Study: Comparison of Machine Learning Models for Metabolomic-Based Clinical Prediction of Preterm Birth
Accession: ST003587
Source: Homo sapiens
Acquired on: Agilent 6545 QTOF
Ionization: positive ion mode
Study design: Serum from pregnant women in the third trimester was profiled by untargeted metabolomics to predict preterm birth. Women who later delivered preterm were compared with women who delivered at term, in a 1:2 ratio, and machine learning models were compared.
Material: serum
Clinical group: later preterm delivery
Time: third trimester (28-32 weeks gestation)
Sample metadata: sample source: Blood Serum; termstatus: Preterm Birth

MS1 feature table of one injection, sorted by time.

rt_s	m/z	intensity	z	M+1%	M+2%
592	535.338	1.1e3	-	-	-
592	392.771	7.1e2	2	42	-
592	311.197	1.1e3	-	-	-
592	737.499	6.3e2	-	-	-
592	263.197	6.2e2	-	-	-
592	673.923	9.4e2	-	-	-
593	456.946	6.5e2	-	-	-
594	673.422	1.1e3	-	-	-
594	381.223	1.1e3	-	-	-
594	501.332	9.6e2	-	-	-
594	271.187	1.5e3	-	-	-
594	397.233	6.5e2	-	-	-
594	297.145	8.8e2	2	34	-
595	508.336	6.2e2	-	-	-
595	513.326	1.2e3	-	-	-
595	456.611	8.0e2	-	-	-
596	651.911	1.3e3	-	-	-
596	373.236	1.3e3	-	-	-
597	509.845	2.5e3	-	-	-
597	317.207	6.8e2	-	-	-
597	84.960	9.8e2	-	-	-
597	91.007	8.3e2	-	-	-
597	718.528	8.9e2	-	-	-
597	315.194	8.8e2	-	-	-
598	651.409	2.0e3	1	29	-
598	546.354	1.9e3	1	29	-
598	489.338	3.8e3	-	-	-
598	510.347	1.3e3	2	33	-
598	626.918	1.1e3	-	-	-
598	185.588	1.1e3	-	-	-
598	299.160	1.0e3	-	-	-
598	101.950	9.1e2	-	-	-
598	161.096	8.9e2	-	-	-
598	648.931	8.0e2	2	78	-
599	249.182	1.0e3	-	-	-
599	568.335	6.6e2	-	-	-
599	370.257	2.6e3	1	24	-
599	479.319	1.1e3	2	61	-
600	570.353	9.9e2	1	37	-
600	321.166	7.0e2	-	-	-
600	488.333	1.6e3	-	-	-
600	272.221	7.2e2	-	-	-
601	629.396	2.9e3	2	67	-
601	269.208	1.1e3	-	-	-
602	476.273	3.4e3	1	22	-
602	331.187	3.3e3	1	18	-
602	246.623	2.1e3	2	21	-
602	487.832	2.7e3	-	-	-
602	539.317	4.1e3	-	-	-
602	490.811	3.9e3	-	-	-
603	235.167	6.5e2	-	-	-
603	495.291	8.5e2	-	-	-
603	627.420	8.3e2	-	-	-
603	608.386	9.0e2	-	-	-
604	604.905	1.5e3	-	-	-
604	505.309	8.3e2	3	66	-
604	465.819	2.4e3	2	52	-
604	607.383	4.0e3	2	59	-
604	329.208	2.8e3	1	16	-
604	359.218	9.3e2	-	-	-
604	435.210	8.6e2	-	-	-
604	327.192	8.3e2	-	-	-
604	429.141	7.8e2	-	-	-
604	313.234	6.9e2	-	-	-
604	279.194	6.9e2	-	-	-
605	140.068	1.8e3	-	-	-
605	674.503	8.8e2	1	40	-
606	605.407	1.0e3	2	38	-
606	280.170	6.2e2	-	-	-
606	597.280	8.9e2	-	-	-
606	595.255	8.4e2	-	-	-
606	808.474	8.3e2	2	85	-
606	298.144	1.5e3	-	-	-
606	296.145	1.1e3	2	31	-
607	586.307	4.6e3	1	25	-
607	762.977	2.1e3	2	85	-
607	913.604	1.5e3	1	49	-
607	295.642	1.3e3	1	26	-
607	457.305	1.0e3	2	43	-
607	799.980	6.7e2	2	106	-
607	297.146	3.3e3	2	36	-
607	524.298	2.5e3	1	49	47
607	580.290	1.9e3	-	-	-
607	523.297	1.2e3	2	42	-
607	534.292	1.1e3	-	-	-
607	522.795	1.1e3	1	44	-
607	269.643	7.0e2	-	-	-
607	724.457	6.9e2	-	-	-
607	962.591	1.6e3	1	49	-
608	540.318	1.5e3	2	43	-
608	524.799	1.2e3	-	-	-
608	276.633	1.0e3	-	-	-
608	790.993	9.0e2	2	77	-
609	603.297	2.2e3	1	24	-
609	490.634	7.4e2	-	-	-
610	445.311	9.7e2	-	-	-
610	618.244	7.3e2	-	-	-
610	98.984	2.6e3	-	-	-
610	312.228	2.0e3	-	-	-
610	292.654	1.7e3	-	-	-
611	140.067	1.8e3	-	-	-
611	574.379	6.2e2	-	-	-
611	585.370	4.2e3	2	63	-
612	582.892	1.8e3	2	69	-
612	586.373	1.0e3	-	-	-
612	605.326	6.1e2	-	-	-
612	435.293	8.8e2	-	-	-
612	869.578	1.8e3	1	41	13
613	443.806	2.4e3	-	-	-
613	490.968	6.4e2	-	-	-
613	564.359	1.2e3	-	-	-
613	630.476	7.8e2	1	43	-
613	446.785	3.5e3	1	9	-
613	561.381	1.5e3	2	34	-
613	552.364	9.3e2	2	50	-
614	349.161	9.0e2	-	-	-
614	476.293	7.5e2	-	-	-
614	321.240	9.0e2	-	-	-
614	544.336	2.8e3	1	26	-
614	366.299	1.8e3	1	24	-
614	280.654	1.7e3	2	39	-
614	444.307	1.1e3	2	40	-
615	447.286	9.4e2	-	-	-
615	475.959	9.3e2	-	-	-
615	560.879	2.3e3	-	-	-
615	702.443	9.3e2	2	72	-
616	319.223	1.5e3	-	-	-
616	680.931	1.1e3	-	-	-
616	461.618	6.6e2	3	46	-
616	69.994	3.2e3	-	-	-
617	140.951	7.6e2	-	-	-
618	825.552	2.7e3	-	-	-
618	680.430	1.4e3	1	35	-
618	243.135	7.8e2	-	-	-
618	214.216	7.3e2	-	-	-
619	204.138	1.4e3	-	-	-
619	372.273	1.2e3	-	-	-
619	677.952	7.8e2	2	82	-
619	349.197	4.4e3	1	19	-
619	826.555	1.0e3	-	-	-
619	541.845	4.2e3	1	8	-
620	413.279	6.2e2	2	51	-
620	530.857	6.1e2	-	-	-
620	421.793	1.8e3	2	41	-
620	665.442	9.2e2	1	34	-
620	538.866	2.9e3	-	-	-
620	91.504	2.6e3	-	-	-
621	480.306	2.9e3	1	25	-
621	425.275	8.8e2	-	-	-
621	461.283	9.5e2	-	-	-
621	259.631	7.3e2	-	-	-
621	539.332	7.0e2	-	-	-
621	656.440	7.7e2	2	43	-
621	586.450	6.8e2	-	-	-
622	621.416	1.7e3	1	32	-
622	539.367	1.6e3	-	-	-
622	530.352	1.1e3	-	-	-
622	178.088	8.3e2	-	-	-
622	502.288	8.3e2	-	-	-
622	293.207	7.5e2	-	-	-
622	235.168	4.5e3	1	15	-
622	591.406	4.2e3	1	26	-
622	658.918	1.7e3	2	41	-
622	655.939	1.1e3	-	-	-
622	399.173	6.4e2	-	-	-
623	331.187	2.4e3	1	21	-
623	194.593	1.9e3	2	30	-
623	438.296	1.6e3	1	28	-
623	524.657	7.4e2	3	82	-
623	354.263	7.3e2	-	-	-
623	446.608	6.3e2	-	-	-
623	333.165	6.2e2	-	-	-
623	577.391	2.3e3	1	32	-
623	572.435	7.8e2	-	-	-
623	658.417	2.3e3	1	31	-
623	517.354	1.6e3	-	-	-
623	456.267	9.8e2	2	49	-
624	249.183	1.1e3	-	-	-
624	263.197	8.8e2	-	-	-
624	367.244	7.0e2	-	-	-
624	285.152	2.9e3	2	34	-
624	516.853	2.6e3	-	-	-
624	569.298	1.3e3	1	27	-
624	575.315	9.7e2	-	-	-
625	533.364	4.0e3	1	24	-
625	434.255	1.1e3	2	66	-
625	528.408	1.0e3	1	32	-
625	365.134	8.5e2	-	-	-
625	513.340	2.0e3	1	32	-
625	294.140	7.8e2	-	-	-
625	285.203	6.2e2	-	-	-
626	402.759	1.5e3	2	31	-
626	484.382	1.3e3	1	28	-
626	637.407	8.5e2	-	-	-
626	247.226	8.8e2	-	-	-
626	550.315	6.4e2	2	48	-
626	781.526	4.1e3	1	31	8
626	289.640	2.2e3	-	-	-
626	520.334	1.3e3	-	-	-
626	801.495	1.1e3	-	-	-
626	412.242	8.8e2	2	58	-
626	612.322	6.8e2	-	-	-
627	104.106	1.5e3	-	-	-
627	440.356	1.2e3	-	-	-
627	508.337	1.1e3	2	53	-
627	292.283	6.4e2	-	-	-
627	140.068	1.8e3	-	-	-
627	336.310	1.7e3	-	-	-
627	533.148	1.2e3	-	-	-
627	290.638	9.1e2	-	-	-
627	776.571	7.6e2	-	-	-
627	291.252	7.2e2	-	-	-
627	331.223	3.6e3	1	23	-
627	636.404	2.9e3	2	66	-
627	451.228	8.5e2	-	-	-
627	290.142	7.3e2	-	-	-
628	402.257	3.1e3	-	-	-
628	633.926	1.4e3	2	66	-
628	317.208	8.3e2	-	-	-
628	354.299	7.5e2	-	-	-
628	308.278	7.0e2	-	-	-
628	396.330	8.4e2	-	-	-
628	352.304	8.1e2	-	-	-
628	606.306	7.1e2	-	-	-
628	752.512	6.4e2	1	64	-
628	757.469	2.8e3	1	35	-
628	480.343	1.8e3	-	-	-
628	260.656	7.9e2	-	-	-
628	509.981	7.0e2	-	-	-
629	482.359	2.9e3	1	26	-
630	713.443	4.7e3	1	29	-
630	510.315	7.7e2	-	-	-
630	545.378	6.9e2	-	-	-
630	497.241	9.8e2	-	-	-
630	441.283	9.1e2	-	-	-
630	249.124	2.3e3	2	26	-
630	161.096	1.7e3	-	-	-
630	708.486	1.2e3	1	36	-
630	503.257	1.1e3	-	-	-
630	258.111	8.3e2	-	-	-
631	315.135	1.7e3	1	18	-
631	505.353	1.5e3	1	24	-
631	575.332	1.0e3	1	36	-
631	199.094	8.3e2	-	-	-
631	277.179	8.1e2	-	-	-
631	203.106	7.4e2	-	-	-
631	495.341	1.5e3	2	35	-
631	486.326	1.0e3	-	-	-
631	371.218	6.3e2	-	-	-
632	614.391	4.2e3	1	23	-
632	664.461	1.9e3	1	33	-
632	611.913	1.7e3	1	29	-
632	486.829	6.3e2	-	-	-
633	612.414	1.1e3	2	43	-
633	547.379	2.1e3	-	-	-
633	497.819	4.0e3	2	33	-
633	620.435	2.9e3	1	26	-
633	738.503	1.4e3	-	-	-
633	731.463	6.6e2	-	-	-
634	494.840	3.1e3	-	-	-
634	380.244	1.0e3	-	-	-
634	614.892	2.6e3	-	-	-
635	576.408	3.0e3	1	29	-
635	495.640	7.4e2	-	-	-
635	737.500	4.4e3	-	-	-
635	345.202	2.3e3	1	21	-
635	463.264	7.7e2	-	-	-
635	732.544	7.6e2	-	-	-
635	507.290	6.3e2	-	-	-
636	124.964	6.7e2	-	-	-
636	532.383	2.6e3	1	25	-
637	480.630	8.8e2	-	-	-
638	365.134	4.4e3	1	18	-
638	589.900	1.9e3	2	71	-
638	488.355	1.1e3	1	39	-
638	444.329	8.6e2	-	-	-
638	142.976	7.9e2	-	-	-
638	373.233	6.5e2	-	-	-
639	317.207	1.8e3	-	-	-
639	399.197	1.5e3	1	22	-
639	927.620	8.1e2	1	48	-
639	472.827	2.7e3	2	63	-
639	335.182	2.2e3	-	-	-
639	709.451	1.0e3	2	77	-
640	592.879	3.0e3	-	-	-
640	236.164	1.5e3	-	-	-
640	464.312	1.2e3	-	-	-
640	199.093	1.1e3	2	29	-
640	480.965	7.4e2	-	-	-
640	178.580	2.5e3	2	22	-
640	399.249	2.5e3	1	20	-
640	262.143	1.4e3	-	-	-
640	444.306	1.1e3	-	-	-
640	101.950	9.7e2	-	-	-
640	478.978	6.1e2	-	-	-
641	687.939	1.0e3	-	-	-
641	465.955	7.7e2	-	-	-
642	283.223	1.3e3	-	-	-
642	466.289	6.6e2	-	-	-
643	568.389	1.5e3	2	39	-
643	684.960	7.7e2	-	-	-
644	693.474	3.9e3	1	29	-
644	687.438	1.3e3	-	-	-
644	503.353	6.6e2	-	-	-
644	442.300	6.0e2	2	76	-
644	559.373	6.6e2	-	-	-
644	567.887	2.3e3	1	26	-
644	327.249	1.3e3	-	-	-
645	70.991	1.4e3	-	-	-
645	529.328	6.3e2	-	-	-
646	371.275	9.2e2	-	-	-
646	883.594	1.1e3	1	54	-
646	454.294	8.4e2	-	-	-
646	373.233	6.1e2	-	-	-
646	451.315	9.2e2	2	35	-
646	331.187	6.0e2	-	-	-
647	91.007	9.2e2	-	-	-
647	450.814	2.1e3	-	-	-
648	665.926	1.4e3	-	-	-
648	567.348	1.4e3	1	38	-
648	335.124	1.3e3	-	-	-
648	663.448	7.3e2	2	50	-
648	281.171	1.5e3	-	-	-
648	367.186	1.0e3	-	-	-
648	343.223	8.2e2	-	-	-
649	665.425	2.1e3	-	-	-
649	508.374	9.3e2	1	37	-
649	662.947	8.7e2	-	-	-
649	546.375	1.5e3	-	-	-
650	548.853	3.3e3	2	34	-
650	666.427	6.1e2	-	-	-
650	451.280	6.1e2	3	67	-
651	295.166	1.5e3	1	23	-
651	545.874	2.2e3	-	-	-
652	409.197	2.0e3	1	22	-
652	514.653	6.8e2	-	-	-
653	431.278	3.8e3	2	46	-
653	157.084	7.6e2	-	-	-
653	379.186	4.4e3	1	22	-
653	537.360	7.0e2	-	-	-
653	643.412	2.8e3	-	-	-
654	649.447	2.1e3	1	29	-
654	314.304	1.4e3	-	-	-
654	640.934	1.3e3	2	71	-
654	428.801	1.1e3	-	-	-
655	643.913	1.8e3	-	-	-
655	839.568	1.8e3	1	39	-
655	292.231	1.4e3	-	-	-
655	518.367	1.4e3	1	34	-
655	331.187	8.4e2	-	-	-
655	339.156	2.1e3	1	19	36
656	515.346	6.9e2	-	-	-
656	465.243	8.2e2	-	-	-
656	644.415	7.3e2	-	-	-
657	579.291	3.5e3	1	31	-
658	523.861	2.5e3	1	18	-
658	409.197	1.9e3	1	21	-
658	411.092	1.6e3	1	27	20
659	524.362	1.4e3	-	-	-
659	618.921	1.5e3	-	-	-
660	527.341	1.0e3	-	-	-
661	591.405	9.8e2	1	26	-
661	409.767	8.9e2	-	-	-
661	619.422	8.7e2	2	48	-
662	621.398	3.1e3	2	64	-
662	331.187	2.6e3	1	20	-
662	499.977	6.5e2	-	-	-
663	353.207	1.5e3	1	32	-
663	716.458	6.4e2	-	-	-
663	795.542	1.5e3	1	40	-
663	547.379	1.3e3	1	38	-
664	409.265	2.1e3	-	-	-
664	503.353	1.9e3	-	-	-
664	485.302	7.1e2	3	76	-
665	501.847	2.2e3	2	53	-
665	498.398	7.0e2	-	-	-
665	504.827	2.9e3	-	-	-
665	597.409	1.1e3	2	37	-
666	331.223	1.4e3	1	21	-
666	327.229	1.3e3	1	27	-
666	605.421	8.5e2	1	35	-
666	459.327	3.0e3	1	23	-
666	505.329	9.6e2	-	-	-
667	596.908	1.5e3	-	-	-
667	350.325	6.9e2	-	-	-
668	186.583	6.2e2	-	-	-
668	201.975	9.7e2	-	-	-
668	599.385	3.3e3	2	65	-
670	694.445	1.0e3	-	-	-
670	581.364	9.1e2	-	-	-
672	479.834	1.6e3	2	52	-
672	361.176	1.2e3	-	-	-
673	482.314	4.7e3	2	39	-
673	574.895	1.5e3	-	-	-
673	694.947	6.4e2	-	-	-
674	297.239	8.2e2	-	-	-
674	751.515	1.4e3	1	40	-
674	577.874	1.8e3	-	-	-
675	575.396	1.0e3	-	-	-
675	577.372	3.5e3	1	23	-
